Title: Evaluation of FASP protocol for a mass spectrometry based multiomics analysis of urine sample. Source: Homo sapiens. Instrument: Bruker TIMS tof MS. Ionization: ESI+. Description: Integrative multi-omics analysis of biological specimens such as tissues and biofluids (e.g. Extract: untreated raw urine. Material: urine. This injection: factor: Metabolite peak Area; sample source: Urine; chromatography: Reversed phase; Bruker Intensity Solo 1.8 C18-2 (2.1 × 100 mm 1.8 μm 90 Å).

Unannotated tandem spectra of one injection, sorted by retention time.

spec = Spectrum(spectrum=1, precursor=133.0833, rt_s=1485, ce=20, peak_mz=np.array([98.9446,116.9575,120.9619,127.9361]), rel=np.array([100,100,100,100]))

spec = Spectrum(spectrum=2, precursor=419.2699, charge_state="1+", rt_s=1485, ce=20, peak_mz=np.array([419.2693,61.0556,238.8682,82.9405,165.1002,168.1516,235.0408,267.0447,288.1101,348.2230,351.9637,400.0912,406.9835]), rel=np.array([100,69,22,9,9,9,9,9,9,9,9,9,9]))

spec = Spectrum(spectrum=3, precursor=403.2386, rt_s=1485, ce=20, peak_mz=np.array([403.2393,303.0989,274.8373,179.1422,371.8218,102.0200,146.0842,177.7916,212.0426,232.9491,249.1896,286.2829,299.9952,320.1351,361.6779,363.2069,371.0881]), rel=np.array([100,53,42,36,36,9,9,9,9,9,9,9,9,9,9,9,9]))

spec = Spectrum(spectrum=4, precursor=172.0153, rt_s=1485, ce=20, peak_mz=np.array([43.2281,42.7581,61.4466,63.0088,71.2557,118.6908,129.6878,136.2225]), rel=np.array([100,50,50,50,50,50,50,50]))

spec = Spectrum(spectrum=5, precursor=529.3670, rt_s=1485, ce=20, peak_mz=np.array([165.0857,359.2027,45.0317,147.8524,68.9541,70.0942,123.8414,155.0826,190.9008,204.0540,234.8914,235.8946,252.7427,279.3341,300.8670,314.1565,380.1533,393.8501]), rel=np.array([100,29,18,15,13,13,13,13,13,13,13,13,13,13,13,13,13,13]))

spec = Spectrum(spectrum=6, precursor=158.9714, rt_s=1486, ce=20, peak_mz=np.array([56.9414,132.9915,46.0024,57.0022,139.9495]), rel=np.array([100,14,5,5,5]))

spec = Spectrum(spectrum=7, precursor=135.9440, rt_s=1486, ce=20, peak_mz=np.array([41.8768,42.9227,49.1988,60.3061,67.8078,76.8515,89.6674,94.6889,111.3508,123.4080]), rel=np.array([100,100,100,100,100,100,100,100,100,100]))

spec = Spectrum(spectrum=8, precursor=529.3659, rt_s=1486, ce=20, peak_mz=np.array([45.0332,403.2196,231.8896,426.7393,486.5911,362.0240,433.8443,411.8987,45.9289,186.1232,83.0665,117.9249,146.9403,215.0560,220.0261,223.8285,263.2518,276.1151]), rel=np.array([100,39,30,26,25,22,16,12,8,7,6,6,6,6,6,6,6,6]))

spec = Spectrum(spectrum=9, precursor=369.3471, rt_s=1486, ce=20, peak_mz=np.array([45.0324,72.0835,41.0459,147.1151,369.3466,111.1136,165.0861,48.9169,79.0481,205.7729,249.0507,260.1854,293.7639,313.1572]), rel=np.array([100,93,65,60,44,28,18,16,16,16,16,16,16,16]))

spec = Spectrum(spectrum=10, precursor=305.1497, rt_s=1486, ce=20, peak_mz=np.array([57.0688,305.1519,130.0671,244.9942,122.9932,148.9175,58.9517,90.8769,121.0742,191.9620,265.0757,278.0301,303.1203]), rel=np.array([100,98,80,45,40,37,15,15,15,15,15,15,15]))

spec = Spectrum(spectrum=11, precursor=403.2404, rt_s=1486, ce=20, peak_mz=np.array([403.2411,61.0384,312.2066,162.2009,121.0725,140.1281,169.2008,231.7417,245.9944,351.4214,364.9133,372.1122,393.9374,400.7925,401.3276]), rel=np.array([100,37,11,7,7,7,7,7,7,7,7,7,7,7,7]))

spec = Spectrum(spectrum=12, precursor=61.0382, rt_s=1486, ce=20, peak_mz=np.array([41.4467]), rel=np.array([100]))
